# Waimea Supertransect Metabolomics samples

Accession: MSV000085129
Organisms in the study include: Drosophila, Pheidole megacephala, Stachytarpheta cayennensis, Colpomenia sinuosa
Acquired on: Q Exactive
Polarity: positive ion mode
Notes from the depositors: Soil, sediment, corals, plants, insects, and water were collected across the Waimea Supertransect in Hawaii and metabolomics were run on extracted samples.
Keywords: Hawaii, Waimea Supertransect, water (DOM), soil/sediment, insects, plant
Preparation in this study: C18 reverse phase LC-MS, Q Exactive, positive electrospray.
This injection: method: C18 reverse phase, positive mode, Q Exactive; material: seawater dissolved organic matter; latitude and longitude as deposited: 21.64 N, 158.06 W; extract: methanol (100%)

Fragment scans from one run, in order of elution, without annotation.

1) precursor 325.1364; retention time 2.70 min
140.0706	26
163.0753	24
187.0757	22
201.0915	25
219.1001	26
243.1025	21
261.0767	25
279.0876	20
289.0745	23
289.1106	33
293.1132	25
307.0846	30
307.1257	51
325.1352	100

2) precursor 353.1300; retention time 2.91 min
120.0812	50
159.0809	45
173.0966	52
201.0908	60
215.1068	48
229.0853	61
247.0962	54
271.0983	46
275.0942	46
289.1097	68
309.1613	43
317.1083	72
335.0838	76
335.1214	100

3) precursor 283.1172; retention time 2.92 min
99.0446	66
135.0806	69
147.0807	61
149.0962	59
159.0808	56
163.0757	57
177.0912	85
201.0919	61
205.0852	61
219.1018	99
223.0547	61
247.0955	67
247.1328	66
265.1063	100

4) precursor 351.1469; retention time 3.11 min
180.0656	44
185.0964	28
227.1063	38
231.0999	28
241.1212	39
245.1168	42
269.1179	33
287.1294	37
305.1032	32
305.1378	27
315.1242	47
333.1015	56
333.1364	71
351.1451	100

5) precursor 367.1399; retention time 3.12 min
109.0650	28
135.0807	26
173.0966	32
201.0906	27
215.1069	36
229.1220	27
243.1014	32
257.1161	32
285.1134	37
290.1021	30
303.1248	50
331.1193	47
349.1314	58
367.1361	100

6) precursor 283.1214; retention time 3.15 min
135.0807	53
141.0911	53
173.0964	54
177.0912	83
201.1275	55
205.0863	67
205.1226	88
219.1019	94
219.1375	62
247.0970	65
247.1335	97
265.1082	90
265.1443	100
283.1179	71

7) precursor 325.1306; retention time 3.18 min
163.0752	32
173.0961	43
191.1068	41
201.0913	53
215.1070	44
219.1006	49
233.1166	36
243.1014	46
247.0965	47
261.1128	70
279.1233	35
289.1081	58
307.1198	65
325.1266	100

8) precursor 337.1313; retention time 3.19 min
203.1064	29
213.0915	36
227.1070	33
231.1006	47
245.1168	36
273.1132	43
277.1092	28
291.1242	38
301.1097	38
301.1453	29
319.0840	29
319.1210	59
319.1589	30
337.1281	100

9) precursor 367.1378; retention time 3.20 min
140.0708	56
173.0961	41
201.0913	36
215.1057	37
229.1213	35
243.1010	38
257.1163	39
285.1132	40
303.1236	53
321.1347	39
331.1183	56
331.1554	36
349.1308	74
367.1367	100

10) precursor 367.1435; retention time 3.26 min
173.0960	44
189.0909	35
215.1068	49
229.1223	41
243.1013	43
257.1176	40
261.1114	40
285.1130	42
289.1081	35
303.1235	62
321.1339	39
331.1183	56
349.1291	79
367.1381	100

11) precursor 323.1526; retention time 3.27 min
144.0658	69
199.1121	35
203.1068	39
217.0859	37
217.1218	37
231.1012	41
259.0973	42
259.1336	54
277.1077	34
277.1455	36
287.1293	41
305.1035	54
305.1410	62
323.1487	100

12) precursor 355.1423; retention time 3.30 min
99.0445	39
119.0859	36
189.0908	41
217.0864	42
231.1015	49
245.1173	43
273.1128	51
291.1232	62
301.1076	41
308.9138	100
319.1185	56
319.1547	43
337.1279	62
337.1663	37

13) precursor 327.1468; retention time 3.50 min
133.1015	52
161.0962	72
175.1120	71
177.0913	51
189.0909	63
203.1066	100
217.1224	62
221.1172	66
231.1020	64
245.1177	78
249.1118	85
263.1286	96
291.1234	89
309.1342	91

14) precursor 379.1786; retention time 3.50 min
135.0803	33
161.0959	36
185.0958	32
255.1379	45
269.1180	33
273.1475	32
297.1135	36
297.1494	67
315.1237	39
315.1596	53
343.1551	55
361.1255	54
361.1695	59
379.1752	100

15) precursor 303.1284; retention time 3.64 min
107.0860	21
119.0859	19
137.0599	24
161.0960	20
243.1000	21
243.1357	23
257.0844	19
257.1270	47
257.1550	22
268.1279	21
285.0783	30
285.1147	43
285.1497	23
303.1246	100

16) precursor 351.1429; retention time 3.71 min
135.0806	39
157.1013	38
199.1121	39
227.1070	39
241.1224	39
245.1170	43
287.1284	52
287.1647	45
305.1392	41
315.1230	38
315.1594	51
333.1336	66
333.1701	47
351.1425	100

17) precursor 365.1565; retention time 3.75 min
99.0445	55
119.0859	39
199.1121	40
241.1226	44
255.1377	38
259.1328	40
287.1282	45
301.1442	51
319.1547	46
329.1385	49
329.1754	44
347.1489	77
347.1862	53
365.1579	100

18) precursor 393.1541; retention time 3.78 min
119.0859	41
123.0806	38
135.0806	47
161.0963	40
269.1176	38
283.1331	38
311.1649	52
315.1603	41
329.1384	53
329.1755	48
357.1698	85
375.1436	65
375.1805	81
393.1516	100

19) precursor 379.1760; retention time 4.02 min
105.0703	31
109.0654	31
119.0857	31
135.0805	34
161.0964	30
255.1381	32
297.1495	32
301.1440	33
315.1596	42
333.1702	42
343.1580	34
343.1856	32
361.1651	68
379.1733	100

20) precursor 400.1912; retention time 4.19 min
133.1013	44
301.1806	46
305.1393	68
319.1544	56
319.1914	53
329.1753	45
333.1342	42
337.1643	56
347.1488	69
347.1859	88
351.1448	57
365.1592	100
365.1969	77
383.1696	44

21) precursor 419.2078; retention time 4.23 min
95.0862	38
107.0860	50
109.0651	40
119.0858	43
121.1016	34
133.1012	36
145.1015	31
149.0964	39
161.0957	32
175.1121	31
355.1905	39
383.1881	34
401.1940	62
419.2112	100

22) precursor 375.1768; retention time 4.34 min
93.0705	21
95.0861	22
105.0703	21
107.0860	24
119.0858	23
133.1016	23
145.1016	20
297.1487	21
311.1646	28
329.1752	30
339.1957	20
357.1696	47
357.2073	42
375.1792	100

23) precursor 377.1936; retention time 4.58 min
81.0706	31
95.0862	35
107.0858	34
119.0862	32
121.1017	31
133.1013	42
145.1013	33
147.0442	38
159.1168	31
313.1809	38
341.1753	37
359.1856	66
359.2237	38
377.1946	100

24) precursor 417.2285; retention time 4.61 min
95.0861	95
107.0861	72
119.0860	82
123.0810	64
133.1012	76
135.0807	67
145.1016	87
149.0962	66
157.1017	58
173.0965	64
177.0915	57
381.2071	69
399.1706	76
399.2204	100

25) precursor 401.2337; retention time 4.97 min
81.0706	30
93.0705	24
95.0862	31
105.0705	20
107.0862	26
109.1019	23
119.0861	30
121.1016	29
133.1016	23
135.0810	22
145.1015	21
383.1838	38
383.2254	46
401.2395	100

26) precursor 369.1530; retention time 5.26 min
93.0707	19
95.0860	30
107.0860	26
109.1019	20
119.0863	24
121.1015	24
123.0810	24
133.1017	25
135.0806	20
147.1168	21
157.1012	23
173.1331	23
249.0765	36
369.1573	100
